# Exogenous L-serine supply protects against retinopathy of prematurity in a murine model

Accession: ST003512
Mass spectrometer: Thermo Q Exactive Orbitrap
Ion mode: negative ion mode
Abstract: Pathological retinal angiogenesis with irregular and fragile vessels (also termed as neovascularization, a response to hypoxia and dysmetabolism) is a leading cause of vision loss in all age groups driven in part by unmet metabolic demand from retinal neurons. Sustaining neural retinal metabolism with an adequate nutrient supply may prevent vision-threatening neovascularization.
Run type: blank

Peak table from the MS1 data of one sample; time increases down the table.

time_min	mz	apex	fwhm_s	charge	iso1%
16.66	257.8641	8.4e4	12	-	-
16.66	268.8551	7.7e4	19	-	-
16.66	522.7536	6.7e4	9	-	-
16.66	472.8226	6.3e4	9	1	13
16.66	426.9408	4.1e4	8	-	-
16.68	131.0349	5.7e4	74	-	-
16.70	111.0075	3.5e4	27	-	-
16.72	271.8636	4.8e4	22	-	-
16.75	96.9588	7.6e5	22	-	-
16.75	238.9586	9.2e4	16	-	-
16.75	137.9392	4.2e4	22	-	-
16.75	273.8900	3.5e4	37	-	-
16.77	282.8545	1.4e5	26	-	-
16.77	279.8460	5.1e4	22	-	-
16.77	298.1553	5.0e4	31	-	-
16.77	298.8285	3.9e4	28	-	-
16.81	174.9456	5.5e5	16	-	-
16.83	234.9126	2.6e5	18	-	-
16.86	252.9232	2.1e5	18	-	-
16.86	312.8900	7.5e4	16	-	-
16.86	330.9006	4.8e4	16	-	-
16.86	91.0290	4.1e4	92	-	-
16.88	336.8973	5.6e4	29	1	22
16.88	485.1329	5.0e4	48	-	-
16.88	499.1485	4.3e4	45	1	27
16.88	513.1639	3.4e4	44	1	31
16.99	166.0530	3.8e4	136	-	-
17.11	156.9427	4.4e4	17	-	-
17.18	145.0506	5.0e4	41	-	-
17.34	78.9578	7.1e4	10	-	-
17.48	78.9578	8.3e4	25	-	-
17.48	158.9239	3.5e4	36	-	-
17.55	94.9628	3.1e4	41	-	-
17.89	78.9578	5.9e4	10	-	-
17.93	107.0350	1.3e5	7	-	-
18.12	329.0292	5.9e4	10	1	17
18.12	94.9622	3.5e4	22	-	-
18.16	107.0350	1.3e5	66	-	-
18.23	94.9962	3.6e4	32	-	-
18.40	94.9627	3.5e4	18	-	-
